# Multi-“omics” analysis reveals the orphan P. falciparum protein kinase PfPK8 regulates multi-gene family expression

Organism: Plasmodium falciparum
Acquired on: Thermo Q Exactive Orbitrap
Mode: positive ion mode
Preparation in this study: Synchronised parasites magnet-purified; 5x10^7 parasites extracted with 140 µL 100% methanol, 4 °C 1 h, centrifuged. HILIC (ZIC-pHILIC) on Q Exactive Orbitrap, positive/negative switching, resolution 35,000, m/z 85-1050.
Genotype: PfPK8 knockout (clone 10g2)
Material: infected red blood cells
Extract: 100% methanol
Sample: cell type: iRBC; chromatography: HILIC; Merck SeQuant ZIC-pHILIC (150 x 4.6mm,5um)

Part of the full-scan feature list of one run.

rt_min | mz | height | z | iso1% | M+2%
14.18 | 244.202 | 1.7e6 | - | - | -
14.21 | 344.066 | 7.8e6 | - | - | -
14.21 | 112.050 | 3.8e6 | 1 | 5 | -
14.23 | 198.097 | 1.7e7 | 1 | 7 | 2
14.23 | 362.076 | 3.9e6 | 1 | 12 | -
14.23 | 384.115 | 3.8e6 | 1 | 19 | -
14.23 | 237.064 | 3.8e6 | 2 | 18 | -
14.23 | 180.087 | 2.5e6 | 1 | 6 | -
14.24 | 473.120 | 1.5e7 | 1 | 18 | 4
14.32 | 132.065 | 5.5e7 | 1 | 6 | 1
14.32 | 330.073 | 2.4e6 | 1 | 15 | -
14.36 | 102.055 | 3.4e6 | 1 | 7 | -
14.39 | 148.071 | 2.7e6 | - | - | -
14.41 | 316.150 | 2.1e6 | 1 | 19 | -
14.42 | 258.110 | 5.4e7 | 1 | 9 | 2
14.42 | 120.066 | 2.1e7 | 1 | 6 | 1
14.45 | 148.048 | 3.1e6 | - | - | -
14.45 | 148.076 | 2.4e6 | 1 | 8 | -
14.45 | 170.042 | 2.3e6 | 1 | 7 | -
14.47 | 130.050 | 2.1e7 | 1 | 6 | -
14.47 | 102.055 | 4.5e6 | - | - | -
14.48 | 148.060 | 2.0e8 | 1 | 6 | 1
14.48 | 295.113 | 2.4e6 | 1 | 12 | -
14.50 | 425.044 | 2.4e6 | 1 | 13 | -
14.51 | 306.130 | 1.8e6 | 1 | 16 | -
14.53 | 249.108 | 9.4e6 | 1 | 7 | 2
14.55 | 132.077 | 2.2e7 | 1 | 4 | -
14.55 | 302.135 | 3.5e6 | - | - | -
14.58 | 375.223 | 2.5e6 | 1 | 23 | -
14.63 | 203.052 | 1.5e6 | - | - | -
14.64 | 90.055 | 7.8e6 | 1 | 4 | -
14.64 | 270.118 | 2.3e6 | - | - | -
14.64 | 230.096 | 1.7e6 | - | - | -
14.66 | 231.098 | 3.7e6 | - | - | -
14.66 | 110.071 | 1.6e6 | - | - | -
14.70 | 156.077 | 6.1e7 | 1 | 7 | -
14.70 | 215.618 | 4.4e6 | 2 | 20 | -
14.72 | 134.045 | 2.3e7 | 1 | 5 | -
14.72 | 430.229 | 2.0e6 | 1 | 28 | -
14.72 | 306.058 | 1.5e6 | 1 | 8 | -
14.72 | 173.021 | 1.4e6 | - | - | -
14.80 | 184.042 | 3.2e6 | - | - | -
14.80 | 206.055 | 1.4e6 | - | - | -
14.81 | 184.056 | 2.2e7 | - | - | -
14.81 | 184.096 | 7.8e6 | - | - | -
14.81 | 184.100 | 4.6e6 | - | - | -
14.81 | 185.070 | 2.3e6 | - | - | -
14.81 | 608.088 | 1.9e6 | 1 | 25 | -
14.81 | 339.143 | 1.6e6 | - | - | -
14.83 | 184.046 | 4.6e6 | - | - | -
14.86 | 367.139 | 1.1e8 | 1 | 11 | 2
14.86 | 428.179 | 1.9e7 | 1 | 15 | 4
14.86 | 245.113 | 1.7e7 | 1 | 10 | -
14.86 | 325.043 | 3.9e6 | - | - | -
14.86 | 550.205 | 2.6e6 | 1 | 18 | -
14.86 | 508.109 | 2.3e6 | - | - | -
14.86 | 124.999 | 2.2e6 | - | - | -
14.86 | 300.084 | 2.0e6 | - | - | -
14.87 | 184.073 | 1.0e9 | 1 | 5 | 1
14.87 | 98.984 | 1.6e6 | - | - | -
14.97 | 147.076 | 2.7e8 | 1 | 5 | 1
14.97 | 263.052 | 2.4e6 | - | - | -
14.97 | 148.073 | 1.9e6 | - | - | -
14.97 | 101.071 | 1.4e6 | - | - | -
14.97 | 330.142 | 1.4e6 | - | - | -
14.99 | 130.050 | 7.4e7 | 1 | 6 | 1
14.99 | 397.150 | 2.8e6 | 1 | 15 | -
15.00 | 147.088 | 5.4e6 | - | - | -
15.02 | 214.084 | 2.4e7 | - | - | -
15.02 | 276.728 | 2.2e6 | - | - | -
15.06 | 215.087 | 1.6e6 | 1 | 16 | -
15.08 | 404.214 | 2.0e6 | 1 | 25 | -
15.09 | 336.048 | 4.8e6 | 1 | 17 | -
15.11 | 147.089 | 1.8e6 | - | - | -
15.13 | 414.163 | 4.8e6 | 1 | 16 | 4
15.13 | 431.073 | 4.0e6 | 1 | 16 | -
15.14 | 191.066 | 2.2e6 | 1 | 7 | -
15.14 | 335.064 | 2.2e6 | 1 | 10 | -
15.16 | 296.029 | 1.5e6 | - | - | -
15.18 | 231.097 | 1.2e8 | 1 | 10 | 1
15.18 | 276.155 | 3.2e6 | 1 | 12 | 3
15.18 | 361.183 | 1.4e6 | 1 | 22 | -
15.19 | 489.114 | 9.1e6 | 1 | 16 | 4
15.19 | 349.054 | 3.2e6 | 1 | 13 | -
15.21 | 133.061 | 3.3e7 | 1 | 4 | 1
15.21 | 245.061 | 6.7e6 | 1 | 4 | -
15.25 | 485.199 | 1.2e7 | 1 | 24 | 6
15.30 | 244.166 | 1.3e7 | 1 | 13 | 2
15.30 | 288.155 | 2.8e6 | - | - | -
15.36 | 104.071 | 4.4e7 | 1 | 5 | -
15.36 | 87.044 | 2.7e6 | 1 | 5 | -
15.36 | 86.060 | 1.5e6 | 1 | 7 | -
15.46 | 211.084 | 1.6e6 | - | - | -
15.51 | 248.088 | 1.7e6 | 1 | 9 | -
15.54 | 122.081 | 1.1e7 | 1 | 4 | -
15.54 | 216.063 | 1.7e6 | 1 | 6 | -
15.57 | 196.961 | 3.2e6 | - | - | -
15.59 | 98.984 | 1.6e6 | - | - | -
15.60 | 324.059 | 1.7e6 | 1 | 10 | -
15.62 | 319.072 | 5.9e6 | 1 | 10 | 4
15.65 | 106.050 | 1.5e7 | 1 | 4 | 1
15.78 | 142.026 | 1.8e7 | 1 | 3 | -
15.78 | 283.045 | 9.7e6 | 1 | 5 | 2
15.78 | 308.091 | 3.4e6 | 1 | 12 | 4
15.78 | 418.204 | 2.9e6 | 1 | 19 | 4
15.80 | 424.064 | 3.4e6 | 1 | 7 | 2
15.88 | 348.140 | 1.6e6 | 1 | 16 | -
16.01 | 584.089 | 1.8e6 | 1 | 18 | 6
16.13 | 447.068 | 8.3e6 | 1 | 14 | 4
16.16 | 241.031 | 2.6e6 | 1 | 8 | 10
16.17 | 186.016 | 1.5e6 | 1 | 5 | -
16.23 | 251.629 | 2.6e6 | 2 | 26 | -
16.24 | 389.132 | 4.5e6 | 1 | 14 | 3
16.24 | 502.251 | 1.7e6 | 1 | 25 | 6
16.28 | 284.172 | 2.4e6 | 1 | 15 | -
16.28 | 191.066 | 2.0e6 | 1 | 6 | -
16.32 | 262.140 | 5.1e6 | 1 | 10 | 2
16.34 | 177.051 | 2.2e6 | 1 | 6 | -
16.43 | 364.065 | 3.3e6 | 1 | 13 | 3
16.48 | 399.144 | 1.2e7 | 1 | 19 | 5
16.48 | 744.083 | 2.2e6 | 1 | 26 | 7
16.48 | 277.103 | 1.6e6 | 1 | 9 | -
16.56 | 374.156 | 1.0e7 | 1 | 17 | 4
16.74 | 204.134 | 2.1e6 | 1 | 8 | 4
16.80 | 427.095 | 2.6e6 | 1 | 17 | 10
16.80 | 340.081 | 1.8e6 | 1 | 13 | 3
16.95 | 203.053 | 3.4e6 | 1 | 7 | -
16.95 | 263.087 | 2.1e6 | - | - | -
16.96 | 383.116 | 1.7e6 | 1 | 14 | 4
16.98 | 261.037 | 1.8e6 | 1 | 8 | -
17.00 | 198.097 | 8.3e6 | 1 | 6 | 1
17.06 | 249.072 | 3.4e6 | 1 | 9 | 2
17.08 | 219.134 | 1.6e6 | 1 | 10 | -
17.15 | 613.159 | 9.7e6 | 1 | 26 | 13
17.15 | 307.083 | 3.2e6 | 2 | 25 | -
17.15 | 711.126 | 1.7e6 | 1 | 28 | 19
17.73 | 356.076 | 1.8e6 | 1 | 12 | 5
18.08 | 424.102 | 1.4e6 | 1 | 20 | 6
18.93 | 131.118 | 3.5e6 | 1 | 7 | -
19.66 | 104.107 | 2.1e7 | 1 | 5 | -
20.09 | 265.112 | 8.5e6 | 1 | 13 | 5
21.13 | 357.250 | 2.5e6 | 1 | 21 | 3
21.14 | 309.166 | 3.5e6 | 1 | 14 | 2
21.14 | 179.128 | 1.5e6 | 2 | 19 | -
21.26 | 203.150 | 3.2e6 | 1 | 9 | -
21.49 | 189.160 | 1.7e7 | 1 | 10 | 1
22.01 | 133.097 | 4.0e6 | 1 | 6 | 2
22.68 | 147.113 | 3.8e7 | 1 | 7 | -
22.68 | 130.086 | 6.2e6 | 1 | 6 | -
22.68 | 293.218 | 2.3e6 | 1 | 13 | 1
22.68 | 169.095 | 1.9e6 | 1 | 8 | -
23.68 | 175.119 | 4.7e7 | 1 | 6 | -
26.19 | 296.918 | 1.1e7 | 1 | 4 | 2
26.19 | 318.900 | 1.0e7 | - | - | -
26.19 | 526.883 | 6.5e6 | 1 | 8 | -
26.19 | 548.865 | 4.7e6 | 1 | 10 | -
26.19 | 632.847 | 3.9e6 | - | - | -
26.19 | 358.918 | 3.5e6 | - | - | -
26.19 | 424.864 | 2.6e6 | 1 | 6 | 4
26.19 | 694.848 | 2.5e6 | 1 | 9 | -
26.19 | 274.934 | 2.3e6 | 1 | 4 | -
26.19 | 674.839 | 1.4e6 | 1 | 13 | -
26.21 | 128.953 | 6.3e7 | 1 | 1 | 1
26.21 | 168.946 | 2.4e7 | 1 | 1 | -
26.21 | 380.900 | 6.3e6 | 1 | 6 | 3
26.21 | 402.882 | 5.2e6 | - | - | -
26.21 | 446.846 | 5.1e6 | - | - | -
26.21 | 464.883 | 4.7e6 | 1 | 6 | 3
26.21 | 252.928 | 3.9e6 | 1 | 4 | -
26.21 | 610.865 | 2.9e6 | 1 | 9 | -
26.21 | 778.830 | 1.8e6 | 1 | 12 | -
26.21 | 552.810 | 1.6e6 | 1 | 7 | -
26.23 | 340.882 | 9.3e6 | 1 | 4 | 2
26.23 | 570.847 | 2.5e6 | 1 | 9 | 2
26.23 | 884.795 | 1.9e6 | - | - | -
26.24 | 380.875 | 4.9e6 | 1 | 4 | 5
26.24 | 716.830 | 3.4e6 | 1 | 12 | -
26.24 | 212.936 | 3.1e6 | - | - | -
26.24 | 486.865 | 3.1e6 | 1 | 8 | -
26.24 | 800.812 | 2.7e6 | - | - | -
26.24 | 654.829 | 1.9e6 | 1 | 11 | -
26.24 | 442.901 | 1.5e6 | - | - | -
26.26 | 234.918 | 2.2e7 | - | - | -
26.26 | 274.910 | 1.2e7 | 1 | 3 | 2
26.93 | 232.842 | 1.7e6 | - | - | -
26.95 | 176.875 | 1.5e7 | 1 | 1 | 21
26.95 | 276.832 | 2.2e6 | 1 | 3 | 28
26.95 | 314.787 | 1.7e6 | 1 | 3 | 36
26.95 | 376.788 | 1.6e6 | 1 | 5 | 38
26.97 | 94.930 | 6.1e6 | - | - | -
27.95 | 212.095 | 5.4e6 | 1 | 7 | 1
28.19 | 276.196 | 2.9e6 | 1 | 20 | -
28.19 | 285.254 | 1.9e6 | 1 | 18 | -
28.21 | 145.097 | 3.4e6 | - | - | -
28.21 | 279.159 | 3.4e6 | 1 | 18 | -
28.21 | 158.154 | 2.2e6 | - | - | -
28.21 | 393.312 | 1.9e6 | 1 | 26 | -
28.21 | 149.023 | 1.4e6 | - | - | -
28.21 | 497.337 | 1.4e6 | - | - | -
28.22 | 230.248 | 2.1e6 | - | - | -
